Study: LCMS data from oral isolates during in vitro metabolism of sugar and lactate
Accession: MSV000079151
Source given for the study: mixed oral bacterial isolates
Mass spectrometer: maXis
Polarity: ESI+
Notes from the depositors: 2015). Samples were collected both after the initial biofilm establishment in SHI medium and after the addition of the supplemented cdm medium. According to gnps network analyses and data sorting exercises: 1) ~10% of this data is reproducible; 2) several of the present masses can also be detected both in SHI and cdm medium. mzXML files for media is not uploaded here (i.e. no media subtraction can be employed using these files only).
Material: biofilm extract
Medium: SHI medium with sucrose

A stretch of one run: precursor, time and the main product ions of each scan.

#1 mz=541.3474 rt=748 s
102.091 <7.7>
153.089 <6.5>
174.048 <6.9>
197.061 <7.7>
201.055 <6.6>
202.056 <7.7>
208.088 <6.4>
227.055 <6.9>
243.077 <7.8>
252.107 <8.1>
256.058 <8.1>
264.262 <8.9>
269.214 <6.5>
281.057 <6.6>
283.258 <7.0>
291.231 <6.8>
310.286 <7.2>
311.292 <8.1>
443.404 <7.2>
470.132 <8.2>
479.318 <8.0>
492.140 <7.7>
515.583 <6.9>
524.331 <7.2>
526.359 <7.2>
527.344 <7.2>
539.327 <10.4>
541.348 <100.0>

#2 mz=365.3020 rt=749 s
143.045 <1.3>
146.988 <1.1>
151.150 <1.5>
158.156 <1.3>
174.032 <1.2>
179.178 <1.5>
181.059 <1.5>
197.097 <1.2>
209.151 <1.3>
216.113 <1.1>
225.088 <1.1>
255.200 <1.3>
265.265 <1.1>
281.227 <1.2>
286.256 <1.1>
293.764 <1.2>
319.834 <1.1>
319.969 <2.0>
335.245 <1.4>
336.341 <1.1>
341.670 <1.1>
343.679 <1.2>
345.055 <1.1>
346.278 <1.2>
349.162 <1.3>
363.199 <1.2>
363.283 <1.3>
365.301 <100.0>

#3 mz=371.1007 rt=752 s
93.069 <5.4>
102.089 <8.1>
147.067 <6.5>
167.053 <11.6>
192.098 <5.4>
206.757 <5.7>
226.217 <6.5>
266.998 <15.3>
267.993 <6.6>
268.977 <19.8>
270.973 <11.9>
284.028 <7.4>
285.008 <46.0>
297.688 <5.4>
299.060 <10.5>
301.052 <6.2>
303.023 <5.3>
324.324 <6.4>
352.313 <6.3>
355.070 <100.0>
356.067 <32.2>
357.068 <23.6>
368.389 <11.0>
368.423 <67.5>
369.296 <8.8>
369.388 <14.1>
369.427 <34.1>
371.105 <6.3>

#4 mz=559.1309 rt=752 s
129.080 <3.2>
167.062 <2.6>
169.064 <2.3>
197.057 <4.5>
199.095 <2.3>
202.133 <2.3>
209.034 <3.8>
223.065 <6.3>
224.061 <2.4>
225.045 <11.0>
227.037 <5.1>
265.081 <3.1>
287.001 <2.6>
289.006 <2.4>
297.089 <4.2>
298.083 <2.6>
299.054 <3.0>
301.062 <4.1>
357.070 <4.7>
371.099 <4.9>
372.106 <2.8>
373.099 <4.9>
374.097 <6.6>
375.098 <3.8>
488.211 <2.3>
509.544 <2.3>
538.477 <2.3>
559.131 <100.0>

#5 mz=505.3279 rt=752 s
185.058 <2.4>
207.052 <2.7>
225.094 <2.5>
226.076 <2.5>
244.144 <3.5>
247.242 <2.4>
250.258 <4.0>
264.143 <3.1>
265.197 <2.7>
267.072 <4.3>
280.867 <3.1>
282.131 <3.2>
283.107 <2.9>
307.038 <2.8>
307.261 <2.8>
324.250 <3.0>
325.002 <2.5>
340.238 <3.1>
365.294 <2.7>
373.285 <3.6>
422.988 <2.5>
463.201 <3.3>
468.156 <2.9>
480.450 <3.3>
487.289 <2.8>
488.541 <2.8>
503.326 <2.7>
505.328 <100.0>

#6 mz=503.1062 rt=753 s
142.041 <80.6>
184.893 <95.5>
187.130 <97.0>
190.059 <71.6>
194.070 <88.0>
202.093 <100.0>
207.845 <52.2>
215.126 <56.7>
225.043 <95.5>
225.088 <70.2>
241.110 <79.1>
255.101 <89.6>
277.012 <65.7>
283.287 <62.7>
309.278 <55.2>
317.042 <76.1>
325.870 <68.7>
342.015 <55.2>
370.349 <53.7>
392.727 <61.2>
450.333 <86.6>
464.344 <55.2>
465.115 <85.1>
476.342 <62.7>
497.731 <65.7>
500.369 <53.7>
500.400 <74.6>
501.292 <83.6>

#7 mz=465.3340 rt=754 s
79.996 <13.2>
149.046 <13.5>
184.107 <15.5>
199.050 <17.9>
199.082 <15.9>
207.029 <33.5>
209.021 <18.5>
211.058 <13.7>
212.239 <15.5>
223.062 <100.0>
224.062 <26.0>
225.044 <54.5>
226.043 <25.4>
228.110 <14.1>
241.088 <14.1>
251.106 <22.3>
281.052 <23.6>
282.044 <21.0>
284.036 <16.3>
297.082 <30.2>
298.090 <19.4>
299.062 <36.9>
300.057 <22.3>
445.302 <16.6>
447.288 <22.5>
463.316 <21.2>
463.327 <16.8>
465.332 <28.0>

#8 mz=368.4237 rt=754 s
121.108 <2.3>
123.094 <2.6>
126.136 <2.8>
141.070 <3.1>
162.150 <3.4>
166.959 <3.9>
170.156 <2.6>
191.113 <2.8>
220.117 <2.6>
225.043 <2.8>
248.998 <2.4>
266.994 <2.9>
270.271 <2.7>
284.297 <5.5>
285.008 <4.2>
286.047 <2.6>
299.079 <3.6>
316.356 <2.6>
324.333 <2.8>
326.376 <2.4>
337.315 <3.3>
340.979 <2.4>
351.279 <3.1>
355.071 <7.4>
361.112 <2.8>
366.275 <2.4>
366.397 <2.3>
368.423 <100.0>

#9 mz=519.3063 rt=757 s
131.002 <13.4>
148.980 <14.5>
149.024 <14.5>
149.045 <37.0>
167.053 <30.3>
184.072 <24.3>
224.064 <13.8>
225.039 <27.8>
239.089 <12.9>
242.089 <13.4>
253.036 <15.6>
264.272 <16.9>
281.048 <30.3>
299.063 <42.8>
300.059 <12.7>
306.248 <16.3>
307.264 <18.0>
309.277 <20.9>
315.063 <13.6>
320.266 <16.0>
341.027 <15.6>
345.987 <17.6>
407.013 <13.8>
415.031 <19.8>
417.019 <14.3>
419.052 <17.2>
517.377 <12.7>
519.307 <100.0>

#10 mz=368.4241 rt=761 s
114.847 <2.5>
123.116 <2.7>
145.095 <3.5>
151.026 <3.0>
173.060 <3.1>
175.143 <3.5>
184.072 <3.1>
185.112 <3.0>
199.168 <2.5>
239.139 <3.2>
250.166 <2.5>
257.227 <2.7>
266.995 <4.7>
268.982 <3.1>
270.020 <3.5>
270.206 <2.5>
285.012 <4.5>
286.024 <3.7>
301.207 <3.1>
310.306 <3.8>
324.192 <3.2>
324.316 <3.7>
355.073 <3.6>
356.060 <3.4>
357.671 <2.9>
366.134 <2.8>
366.310 <3.1>
368.425 <100.0>

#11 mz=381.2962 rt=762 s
105.071 <8.2>
117.071 <7.6>
119.089 <10.8>
132.044 <9.5>
145.042 <8.2>
152.017 <7.6>
171.000 <8.9>
173.037 <8.5>
176.992 <8.9>
180.885 <7.4>
184.078 <9.2>
184.982 <10.7>
227.061 <9.7>
232.078 <8.4>
239.108 <8.2>
243.108 <8.5>
245.226 <9.2>
257.087 <10.5>
296.695 <9.4>
319.290 <9.7>
330.168 <7.9>
341.174 <7.7>
342.170 <7.9>
356.188 <9.9>
363.287 <9.0>
363.374 <8.5>
379.292 <8.9>
381.297 <100.0>

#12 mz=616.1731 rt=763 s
125.138 <14.7>
136.061 <44.4>
150.077 <26.2>
151.077 <14.7>
152.055 <38.6>
163.036 <15.2>
171.040 <15.9>
184.072 <15.6>
201.053 <31.7>
201.084 <13.8>
213.054 <20.2>
217.049 <13.8>
219.133 <14.5>
223.071 <14.5>
262.817 <19.1>
268.129 <13.3>
277.890 <13.6>
281.047 <14.7>
331.109 <13.8>
374.084 <15.4>
448.327 <13.8>
481.322 <13.8>
483.356 <21.4>
557.158 <33.8>
557.410 <14.0>
558.164 <19.1>
614.403 <20.7>
616.179 <100.0>
